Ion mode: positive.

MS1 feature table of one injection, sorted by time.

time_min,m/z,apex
8.51,167.992,6.9e3
8.51,755.539,5.4e3
8.52,561.412,3.4e4
8.52,605.439,2.8e4
8.52,517.387,2.3e4
8.52,600.482,2.2e4
8.52,556.454,1.9e4
8.52,805.560,9.2e3
8.52,118.064,7.8e3
8.52,427.304,6.4e3
8.52,220.023,5.7e3
8.53,512.427,6.1e3
8.53,217.104,8.2e3
8.54,744.578,5.6e3
8.57,261.130,9.0e3
8.58,166.106,6.7e3
8.59,149.022,1.3e4
8.59,429.238,5.5e3
8.59,413.474,1.3e4
8.63,550.626,1.0e4
8.64,361.233,5.7e3
8.64,401.342,5.3e3
8.65,805.559,6.7e3
8.65,234.040,2.3e4
8.66,459.301,7.6e3
8.66,217.104,7.3e3
8.67,248.055,5.3e3
8.69,444.331,6.6e3
8.71,166.102,6.5e3
8.73,217.104,7.8e3
8.75,166.105,6.8e3
8.75,220.023,6.5e3
8.77,125.083,2.2e4
8.83,312.325,1.1e4
8.87,520.507,6.6e3
8.97,261.130,5.1e3
8.97,217.107,5.9e3
8.97,220.023,5.4e3
9.00,312.324,1.1e4
9.00,310.309,9.0e3
9.00,167.991,7.1e3
9.00,212.070,5.6e3
9.10,405.265,5.9e3
9.17,147.931,1.9e4
9.17,125.082,2.1e4
9.17,784.582,1.2e4
9.17,220.023,5.8e3
9.23,125.085,2.1e4
9.27,149.930,1.9e4
9.27,488.359,5.2e3
9.31,217.107,7.1e3
9.41,261.130,7.9e3
9.42,125.086,2.1e4
9.43,125.083,2.3e4
9.44,429.371,1.5e4
9.50,209.200,2.4e4
9.50,332.330,1.5e4
9.50,140.996,7.9e3
9.50,338.340,6.5e3
9.50,375.210,5.2e3
9.51,217.104,9.8e3
9.51,220.023,5.7e3
9.52,576.409,6.2e3
9.55,261.130,8.2e3
9.55,220.026,6.2e3
9.59,229.139,8.7e3
9.60,217.107,9.7e3
9.62,279.092,1.1e4
9.71,217.104,1.0e4
9.71,236.073,5.2e3
9.72,429.371,8.5e3
9.74,220.026,5.9e3
9.78,229.139,8.3e3
9.79,261.130,1.0e4
9.86,220.026,5.7e3
9.94,576.417,5.4e3
9.95,217.104,1.0e4
9.95,786.601,5.8e3
9.95,220.023,5.7e3
9.98,229.139,9.2e3
9.98,217.107,1.1e4
9.99,220.026,5.7e3
10.00,209.199,2.2e4
10.00,332.330,1.8e4
10.00,140.999,1.1e4
10.00,338.340,1.0e4
10.00,167.991,8.5e3
10.01,537.338,9.8e3
10.01,236.073,6.1e3
10.03,359.240,5.9e3
10.03,220.026,5.9e3
10.04,532.385,7.3e3
10.04,576.407,6.3e3
10.09,138.100,7.6e3
10.10,261.130,1.3e4
10.10,808.579,7.9e3
10.10,220.023,5.7e3
10.12,236.073,6.3e3
10.13,229.142,1.1e4
10.13,558.488,9.7e3
10.13,518.492,7.8e3
10.14,123.091,1.6e4
10.15,217.104,1.3e4
10.16,217.107,1.2e4
10.17,149.082,5.7e3
10.18,488.356,5.3e3
10.19,761.585,7.1e3
10.19,220.026,5.9e3
10.19,445.365,5.5e3
10.23,359.240,5.8e3
10.26,236.070,6.1e3
10.26,124.202,6.0e3
10.26,808.582,6.5e3
10.27,220.026,5.2e3
10.36,217.104,1.1e4
10.36,236.070,6.7e3
10.39,229.139,9.1e3
10.42,236.073,6.5e3
10.43,220.026,5.5e3
10.47,220.026,6.7e3
10.50,140.998,1.1e4
10.50,310.310,9.6e3
10.50,393.210,7.5e3
10.50,167.991,6.8e3
10.51,111.092,1.5e4
10.51,150.102,8.7e3
10.52,125.086,3.1e4
10.52,124.202,1.9e4
10.53,97.076,1.1e4
10.54,109.076,6.9e3
10.55,102.128,3.8e4
10.56,234.040,8.9e3
10.57,488.355,5.5e3
10.57,532.384,9.4e3
10.57,326.874,6.1e3
10.58,147.106,3.7e4
10.58,106.059,3.0e4
10.58,361.233,2.2e4
10.58,145.264,1.6e4
10.58,121.966,1.5e4
10.58,149.931,1.3e4
10.58,185.115,1.2e4
10.58,425.212,6.0e3
10.58,165.114,3.9e4
10.58,118.123,3.4e4
10.58,158.965,3.2e4
10.58,463.219,3.1e4
10.58,669.413,2.8e4
10.58,359.241,2.1e4
10.58,441.238,1.8e4
10.58,166.107,1.7e4
10.58,148.087,1.5e4
10.58,713.439,1.3e4
10.58,138.102,1.1e4
10.58,189.113,7.7e3
10.58,204.123,6.6e3
10.58,610.187,6.1e3
10.58,447.905,6.1e3
10.58,531.205,5.8e3
10.58,191.129,5.7e3
10.59,261.130,3.8e4
10.59,576.408,1.1e4
10.59,110.071,8.9e3
10.59,620.434,8.1e3
10.59,207.124,6.0e3
10.59,783.072,3.6e4
10.59,305.157,2.9e4
10.59,854.565,2.3e4
10.59,860.595,1.4e4
10.59,866.516,1.3e4
10.60,797.518,2.8e4
10.60,818.597,2.7e4
10.60,721.471,2.0e4
10.60,896.541,1.9e4
10.60,747.486,1.2e4
10.60,894.531,9.1e3
10.60,544.337,7.5e3
10.60,922.562,6.7e3
10.60,791.560,4.1e4
10.60,474.833,3.7e4
10.60,198.939,3.7e4
10.60,842.517,3.6e4
10.60,761.083,3.5e4
10.60,728.556,2.8e4
10.60,273.917,2.6e4
10.60,836.617,2.5e4
10.60,494.807,2.3e4
10.60,752.049,1.9e4
10.60,765.067,1.9e4
10.60,666.479,1.9e4
10.60,385.901,1.8e4
10.60,785.073,1.7e4
10.60,784.864,1.7e4
10.60,765.552,1.5e4
10.60,856.570,1.4e4
10.60,216.950,1.1e4
10.60,831.544,9.3e3
10.60,817.573,8.9e3
10.60,822.644,8.8e3
10.60,303.219,7.9e3
10.60,387.277,7.1e3
10.61,824.541,4.1e4
10.61,463.745,4.1e4
10.61,380.267,4.0e4
10.61,753.545,3.9e4
10.61,763.608,3.8e4
10.61,502.325,3.8e4
10.61,721.581,3.8e4
10.61,603.532,3.5e4
10.61,426.315,3.4e4
10.61,742.535,3.4e4
10.61,764.058,3.2e4
10.61,594.484,3.1e4
10.61,776.555,3.1e4
10.61,771.615,3.1e4
10.61,815.695,2.9e4
10.61,385.759,2.9e4
10.61,424.774,2.8e4
10.61,404.789,2.8e4
10.61,405.790,2.8e4
10.61,577.517,2.7e4
10.61,395.757,2.6e4
10.61,797.628,2.6e4
10.61,702.539,2.5e4
10.61,385.279,2.5e4
10.61,750.045,2.5e4
10.61,700.526,2.4e4
10.61,689.554,2.4e4
10.61,477.758,2.4e4
10.61,720.586,2.4e4
10.61,339.220,2.2e4
10.61,410.760,2.2e4
10.61,425.312,2.1e4
10.61,719.581,2.1e4
10.61,822.524,2.0e4
10.61,627.532,2.0e4
10.61,337.203,1.9e4
10.61,805.074,1.8e4
10.61,361.273,1.8e4
10.61,383.788,1.7e4
10.61,575.500,1.6e4
10.61,730.529,1.6e4
10.61,386.761,1.6e4
10.61,346.258,1.6e4
10.61,799.519,1.6e4
10.61,422.761,1.6e4
10.61,331.842,1.5e4
10.61,820.606,1.4e4
10.61,749.522,1.4e4
10.61,794.077,1.4e4
10.61,529.725,1.4e4
10.61,386.253,1.3e4
10.61,772.064,1.3e4
10.61,373.276,1.2e4
10.61,476.743,1.2e4
10.61,784.071,1.2e4
10.61,394.746,1.2e4
10.61,422.231,1.1e4
10.61,716.520,1.1e4
10.61,475.222,1.1e4
10.61,360.219,1.1e4
10.61,738.530,1.0e4
10.61,461.800,1.0e4
10.61,264.268,1.0e4
10.61,773.065,1.0e4
10.61,800.632,9.3e3
10.61,345.208,9.0e3
10.61,399.981,8.2e3
10.61,492.341,8.2e3
10.61,729.587,8.0e3
10.61,455.750,7.9e3
10.61,523.216,7.5e3
10.61,159.946,7.1e3
10.61,500.274,7.0e3
10.61,824.646,6.9e3
10.61,490.366,5.9e3
10.61,343.285,3.2e4
10.61,381.741,2.0e4
10.61,717.584,1.8e4
10.61,364.259,1.7e4
10.61,605.548,1.5e4
10.61,481.235,1.5e4
10.61,548.406,1.4e4
10.61,472.729,1.4e4
10.61,143.981,1.3e4
10.61,336.219,1.2e4
10.61,701.544,1.2e4
10.61,476.309,1.2e4
10.61,473.727,1.1e4
10.61,408.774,1.0e4
10.61,391.273,1.0e4
10.61,369.741,6.8e3
10.62,271.916,4.0e4
10.62,230.889,3.9e4
10.62,247.894,3.0e4
10.62,100.957,2.3e4
10.62,299.887,1.3e4
10.62,242.913,1.3e4
10.62,601.514,1.2e4
10.62,378.751,1.1e4
10.62,335.163,1.1e4
10.62,347.817,1.1e4
10.62,248.897,9.8e3
10.62,382.748,8.9e3
10.62,526.306,8.8e3
10.62,611.544,8.3e3
10.62,471.723,7.9e3
10.62,370.752,7.5e3
10.62,480.726,7.0e3
10.62,379.754,6.6e3
10.62,124.957,1.8e4
10.62,407.757,1.7e4
10.62,303.881,8.0e3
10.62,217.104,7.1e3
10.62,384.789,6.0e3
10.63,943.394,2.9e4
10.63,945.397,2.2e4
10.63,163.990,1.9e4
10.63,969.407,1.5e4
10.63,941.391,1.4e4
10.63,182.964,1.3e4
10.63,138.991,1.1e4
10.63,971.413,9.4e3
10.63,173.930,6.6e3
10.63,111.984,2.2e4
10.63,369.352,1.8e4
10.63,197.916,1.5e4
10.63,133.929,1.4e4
10.63,91.505,1.2e4
10.63,99.513,9.9e3
10.63,176.953,8.6e3
10.63,296.857,5.3e3
10.64,131.931,3.2e4
10.64,225.911,3.2e4
10.64,81.522,3.1e4
10.64,241.884,2.7e4
10.64,174.954,2.6e4
10.64,90.508,2.5e4
10.64,247.167,1.9e4
10.64,125.082,1.4e4
10.64,126.970,1.3e4
10.64,278.891,1.3e4
10.64,186.956,1.2e4
10.64,238.943,1.1e4
10.64,165.113,1.0e4
10.64,163.098,9.7e3
10.64,237.862,8.5e3
10.64,148.086,8.3e3
10.64,231.138,8.0e3
10.64,101.951,7.5e3
10.64,243.919,7.3e3
10.64,184.003,2.0e4
10.64,115.963,2.0e4
10.64,141.002,1.2e4
10.64,149.082,7.3e3
10.64,215.924,6.9e3
10.64,108.961,6.6e3
10.64,201.975,5.6e3
10.65,127.968,7.8e3
10.65,117.957,6.5e3
10.65,280.887,5.8e3
10.66,89.508,3.7e4
10.66,61.008,1.2e4
10.66,82.014,9.0e3
10.66,169.977,3.3e4
10.66,68.994,1.1e4
10.66,265.903,5.9e3
10.67,156.042,9.6e3
10.67,129.953,7.7e3
10.67,189.963,6.0e3
10.68,149.957,8.2e3
10.68,56.967,5.3e3
10.68,275.888,1.7e4
10.68,118.066,1.5e4
10.68,258.887,1.4e4
10.68,276.895,9.6e3
10.68,325.868,6.0e3
10.69,219.899,3.6e4
10.69,255.945,3.5e4
10.69,112.956,3.2e4
10.69,123.040,1.8e4
10.69,392.815,1.6e4
10.69,272.933,9.3e3
10.70,232.927,1.5e4
10.70,297.872,1.1e4
10.70,176.971,9.7e3
10.70,151.035,7.4e3
10.70,248.897,7.3e3
10.70,73.532,5.6e3
10.70,260.925,2.5e4
10.71,237.910,7.1e3
10.71,244.949,6.0e3
10.71,257.975,5.1e3
10.71,248.900,7.0e3
10.71,89.941,6.1e3
10.72,208.943,3.5e4
10.72,167.013,2.3e4
10.72,131.969,1.1e4
10.72,237.907,7.6e3
10.72,231.907,7.0e3
